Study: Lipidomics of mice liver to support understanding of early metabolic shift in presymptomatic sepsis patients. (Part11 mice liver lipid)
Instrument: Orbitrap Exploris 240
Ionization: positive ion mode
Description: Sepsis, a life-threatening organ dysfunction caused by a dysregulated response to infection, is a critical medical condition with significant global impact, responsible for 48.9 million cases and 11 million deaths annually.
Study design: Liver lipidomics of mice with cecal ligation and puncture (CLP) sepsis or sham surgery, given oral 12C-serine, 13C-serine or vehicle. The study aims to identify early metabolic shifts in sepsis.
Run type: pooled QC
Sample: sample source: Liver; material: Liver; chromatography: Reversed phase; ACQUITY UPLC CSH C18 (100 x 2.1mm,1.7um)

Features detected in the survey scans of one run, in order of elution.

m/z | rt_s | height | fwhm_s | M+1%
342.354 | 867 | 8.7e5 | 3 | -
445.121 | 867 | 8.7e5 | 5 | -
342.720 | 867 | 8.4e5 | 3 | -
342.470 | 867 | 8.3e5 | 3 | -
1236.325 | 867 | 7.6e5 | 5 | -
1382.394 | 867 | 7.1e5 | 5 | -
342.852 | 867 | 6.3e5 | 4 | -
342.089 | 867 | 6.1e5 | 4 | -
925.271 | 867 | 5.8e5 | 5 | -
342.339 | 867 | 5.8e5 | 4 | -
308.026 | 867 | 5.6e5 | 4 | -
342.589 | 867 | 5.3e5 | 4 | -
998.290 | 867 | 5.2e5 | 7 | -
519.139 | 867 | 5.1e5 | 5 | -
429.089 | 867 | 5.0e5 | 5 | -
549.507 | 867 | 4.8e5 | 21 | -
1423.271 | 867 | 4.2e5 | 13 | -
283.175 | 867 | 4.0e5 | 10 | -
1368.605 | 867 | 4.4e6 | 5 | 124
1389.309 | 867 | 4.3e6 | 5 | 131
1369.559 | 867 | 3.7e6 | 4 | 87
268.978 | 867 | 1.6e6 | 3 | -
203.086 | 867 | 1.3e6 | 6 | -
1440.461 | 867 | 1.3e6 | 4 | 49
1127.391 | 867 | 1.2e6 | 3 | 86
1126.389 | 867 | 9.2e5 | 3 | -
1370.726 | 867 | 9.1e5 | 3 | -
342.603 | 867 | 8.3e5 | 4 | 60
1438.457 | 867 | 8.1e5 | 4 | 96
1101.213 | 867 | 6.8e5 | 5 | 68
1112.343 | 867 | 5.6e5 | 5 | -
343.089 | 867 | 5.2e5 | 4 | -
342.839 | 867 | 5.1e5 | 4 | -
227.022 | 867 | 4.4e5 | 4 | -
1419.379 | 867 | 4.3e5 | 5 | -
1434.320 | 867 | 4.1e5 | 7 | -
415.037 | 867 | 4.1e5 | 4 | -
1011.164 | 867 | 3.6e5 | 8 | -
1371.097 | 868 | 1.5e6 | 4 | 83
1417.385 | 868 | 6.0e5 | 5 | -
1100.214 | 868 | 5.8e5 | 8 | -
1473.339 | 869 | 1.5e6 | 36 | 109
758.225 | 869 | 5.9e5 | 5 | -
1417.278 | 870 | 3.6e6 | 36 | -
1432.344 | 870 | 5.0e5 | 5 | -
224.128 | 870 | 4.0e5 | 38 | -
1429.348 | 871 | 5.0e5 | 4 | -
569.433 | 871 | 3.8e5 | 10 | -
592.676 | 871 | 2.1e6 | 4 | 49
1040.246 | 871 | 5.3e5 | 4 | 102
1350.430 | 871 | 4.4e5 | 4 | 108
1301.363 | 871 | 3.6e5 | 3 | -
1235.363 | 872 | 2.0e6 | 3 | 110
1234.363 | 872 | 1.5e6 | 3 | -
1328.319 | 872 | 1.0e6 | 18 | -
650.645 | 873 | 1.7e6 | 4 | 44
963.322 | 873 | 1.3e6 | 3 | 84
962.321 | 873 | 1.1e6 | 4 | -
1294.284 | 873 | 7.9e5 | 17 | -
1370.282 | 873 | 7.5e5 | 5 | 51
1362.308 | 873 | 5.6e5 | 12 | -
966.318 | 873 | 4.2e5 | 4 | -
1341.277 | 873 | 3.9e5 | 8 | -
672.626 | 874 | 1.4e6 | 3 | -
548.504 | 874 | 9.2e5 | 25 | -
524.459 | 874 | 7.1e5 | 5 | -
1251.232 | 874 | 5.6e5 | 9 | 62
845.278 | 875 | 9.0e5 | 3 | 59
1174.350 | 875 | 8.4e5 | 3 | 76
844.277 | 875 | 7.7e5 | 5 | -
1329.316 | 875 | 6.0e5 | 15 | -
624.630 | 875 | 4.5e5 | 4 | -
525.463 | 875 | 4.5e5 | 4 | -
709.517 | 875 | 4.1e5 | 6 | -
1322.322 | 875 | 5.3e6 | 18 | 127
1230.412 | 875 | 2.9e6 | 3 | 115
1215.386 | 875 | 1.4e6 | 4 | -
1229.398 | 875 | 1.3e6 | 4 | -
359.029 | 875 | 1.2e6 | 5 | -
1111.289 | 875 | 1.2e6 | 3 | -
1296.285 | 875 | 1.1e6 | 20 | 88
1431.380 | 875 | 1.1e6 | 3 | 49
299.062 | 875 | 1.0e6 | 5 | -
1214.389 | 875 | 7.2e5 | 3 | -
285.010 | 875 | 6.5e5 | 4 | -
227.450 | 875 | 6.3e5 | 3 | -
297.098 | 875 | 5.3e5 | 3 | -
708.512 | 875 | 5.0e5 | 23 | -
297.348 | 875 | 4.9e5 | 3 | -
1241.388 | 875 | 4.9e5 | 3 | -
297.598 | 875 | 4.8e5 | 3 | -
278.893 | 875 | 3.8e5 | 27 | -
1356.321 | 876 | 3.0e6 | 8 | 106
203.086 | 876 | 1.9e6 | 4 | -
1112.287 | 876 | 1.4e6 | 3 | 93
1173.351 | 876 | 5.9e5 | 3 | -
482.405 | 876 | 5.3e5 | 137 | -
647.459 | 876 | 4.3e5 | 32 | -
1411.403 | 876 | 4.0e5 | 3 | -
297.339 | 876 | 3.7e5 | 3 | -
